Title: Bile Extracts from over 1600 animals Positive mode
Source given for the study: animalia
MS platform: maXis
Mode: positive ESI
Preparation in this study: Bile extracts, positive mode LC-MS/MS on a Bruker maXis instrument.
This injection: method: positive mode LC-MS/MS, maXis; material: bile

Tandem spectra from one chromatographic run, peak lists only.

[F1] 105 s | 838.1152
144.0808[33.0%]
145.0786[4.1%]
217.1017[30.9%]
218.0883[5.9%]
540.0052[5.1%]
621.8683[8.3%]
622.0288[100.0%]
623.0218[16.4%]
644.0222[6.9%]

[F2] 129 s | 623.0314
125.9909[4.0%]
287.9417[4.2%]
289.9438[8.3%]
291.9391[4.0%]
292.9246[3.4%]
311.9443[3.7%]
329.9630[4.6%]
331.9525[12.7%]
333.9494[5.9%]
351.9575[8.8%]
352.9428[4.1%]
353.9539[6.3%]
371.9660[3.3%]
373.9651[6.1%]
391.9708[5.4%]
393.9716[21.5%]
395.9667[4.9%]
413.9756[14.2%]
415.9722[12.9%]
455.9862[18.0%]
457.9831[8.1%]
475.9935[24.2%]
477.9897[41.6%]
478.9782[4.6%]
540.0042[100.0%]
541.0037[12.5%]
558.0159[34.2%]
559.0250[4.2%]
623.0316[90.9%]

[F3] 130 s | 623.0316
125.9888[3.9%]
245.9361[3.1%]
269.9391[4.6%]
274.9303[3.5%]
287.9474[5.3%]
289.9422[7.3%]
290.9240[4.1%]
291.9399[4.4%]
311.9474[3.5%]
329.9606[3.9%]
331.9518[10.6%]
333.9476[4.6%]
351.9582[10.4%]
352.9420[3.6%]
353.9560[4.9%]
373.9553[4.8%]
391.9777[3.7%]
393.9680[23.7%]
395.9649[4.5%]
411.9812[3.3%]
413.9757[13.9%]
415.9724[12.6%]
416.9613[3.3%]
455.9857[18.5%]
457.9813[6.2%]
475.9942[24.1%]
477.9892[39.8%]
478.9896[5.5%]
494.0117[3.8%]
539.8849[3.8%]
540.0057[100.0%]
541.0108[13.1%]
558.0155[36.5%]
559.0286[4.0%]
623.0332[88.1%]

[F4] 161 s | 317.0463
105.0300[4.4%]
110.0606[6.7%]
132.0736[5.7%]
158.0989[5.3%]
159.0807[4.9%]
161.1281[4.3%]
168.0646[5.4%]
169.0585[4.7%]
176.0235[4.6%]
178.0254[4.3%]
184.0689[6.1%]
199.1068[5.8%]
206.9783[7.7%]
223.1209[4.3%]
225.0999[5.6%]
226.1770[4.4%]
227.1199[24.5%]
240.0894[4.9%]
244.0029[5.3%]
245.0722[4.7%]
251.1180[29.8%]
254.9256[4.4%]
255.0641[9.3%]
255.1105[100.0%]
256.1185[32.3%]
257.0971[4.7%]
261.0947[4.3%]
267.0804[4.6%]
267.1111[9.1%]
279.0854[4.4%]
287.1541[4.4%]
297.1184[17.7%]
298.1256[9.0%]
315.1259[20.1%]

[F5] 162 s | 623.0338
245.9371[3.8%]
269.9346[3.7%]
287.9471[3.9%]
289.9425[8.2%]
290.9243[4.6%]
291.9361[4.1%]
329.9599[4.2%]
331.9557[12.9%]
333.9514[5.5%]
351.9595[8.4%]
353.9532[5.7%]
354.9453[3.5%]
373.9706[3.4%]
391.9756[3.3%]
393.9673[20.8%]
413.9807[11.8%]
415.9683[14.7%]
416.9562[3.6%]
455.9850[20.6%]
457.9835[8.1%]
475.9911[18.8%]
477.9890[39.6%]
540.0067[100.0%]
541.0056[13.1%]
558.0142[32.0%]
559.0182[4.3%]
623.0310[93.9%]

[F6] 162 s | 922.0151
301.0697[27.2%]
301.1370[0.9%]
302.0178[1.4%]
302.0727[2.8%]
303.0641[2.0%]
399.9702[0.9%]
428.4643[1.0%]
453.9491[1.0%]
527.5630[0.9%]
546.9525[1.1%]
622.0302[1.1%]
677.9709[2.0%]
761.3647[1.2%]
789.9987[3.9%]
922.0131[100.0%]

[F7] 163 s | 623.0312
125.9892[3.5%]
245.9405[3.2%]
269.9375[3.3%]
287.9498[3.9%]
289.9422[7.0%]
290.9268[5.9%]
291.9390[4.9%]
292.9281[3.3%]
309.9522[3.4%]
311.9470[4.2%]
331.9510[10.9%]
333.9494[4.5%]
351.9567[7.6%]
352.9478[3.4%]
353.9509[3.9%]
373.9640[4.8%]
391.9725[3.7%]
393.9688[23.4%]
413.9750[17.7%]
415.9701[12.6%]
455.9881[19.4%]
457.9846[6.4%]
475.9921[21.2%]
477.9895[40.9%]
478.9932[5.7%]
540.0072[100.0%]
541.0073[10.4%]
558.0179[29.4%]
559.0170[3.9%]
623.0320[87.9%]

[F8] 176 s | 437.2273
105.0308[65.8%]
106.0513[100.0%]
106.0673[64.0%]
136.0344[72.1%]
151.0271[73.9%]
156.9871[90.1%]
187.0092[61.3%]
194.0879[60.4%]
231.0576[60.4%]
250.9297[70.3%]
290.0920[70.3%]
323.0855[61.3%]
331.2115[83.8%]
375.0785[81.1%]
394.1348[75.7%]

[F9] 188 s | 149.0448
133.0076[100.0%]

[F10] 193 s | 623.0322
125.9894[3.9%]
160.0393[3.7%]
247.9326[4.1%]
269.9361[4.0%]
274.9328[3.6%]
287.9486[6.4%]
289.9434[7.3%]
290.9285[5.0%]
291.9340[5.3%]
329.9583[5.1%]
331.9492[10.9%]
351.9598[8.9%]
353.9539[7.4%]
373.9610[4.3%]
391.9714[3.7%]
393.9689[19.0%]
395.9668[5.2%]
413.9755[14.3%]
415.9710[15.5%]
455.9838[16.9%]
457.9835[7.7%]
475.9926[23.2%]
477.9899[37.8%]
478.9917[5.7%]
540.0049[96.8%]
541.0116[13.9%]
558.0163[34.0%]
623.0321[100.0%]

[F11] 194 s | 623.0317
125.9899[5.9%]
269.9377[4.6%]
274.9289[3.4%]
287.9488[4.7%]
289.9417[7.7%]
290.9278[4.7%]
291.9391[5.9%]
292.9238[3.3%]
309.9492[3.5%]
311.9465[3.5%]
329.9522[3.8%]
331.9519[12.4%]
333.9444[5.1%]
351.9555[8.7%]
353.9578[6.3%]
373.9687[4.1%]
391.9750[3.7%]
393.9712[25.6%]
413.9772[17.3%]
415.9720[13.6%]
416.9584[3.6%]
455.9857[19.8%]
457.9738[5.5%]
475.9933[26.4%]
477.9886[41.4%]
478.9846[4.9%]
540.0062[100.0%]
541.0100[14.9%]
558.0159[31.2%]
559.0195[4.6%]
623.0321[88.7%]

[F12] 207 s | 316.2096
146.0640[4.6%]
158.0968[4.8%]
162.0552[13.2%]
182.1003[4.3%]
184.0774[4.0%]
184.1138[5.2%]
186.0871[7.6%]
187.0831[5.3%]
197.0863[3.6%]
198.0848[4.0%]
199.1208[7.1%]
200.0715[5.9%]
200.1089[13.8%]
210.0903[15.5%]
212.0974[10.7%]
213.0849[9.4%]
214.0852[21.8%]
226.0740[8.2%]
227.0674[9.2%]
227.1192[36.2%]
228.1017[24.1%]
238.0833[6.3%]
239.0772[5.8%]
240.0901[32.4%]
241.0915[18.0%]
242.0588[3.6%]
242.0877[5.4%]
242.1142[5.0%]
245.0662[8.8%]
255.1121[100.0%]
256.0976[75.2%]
263.0811[6.9%]
273.1210[4.4%]
283.1021[14.4%]
301.1159[4.9%]
302.1038[14.6%]
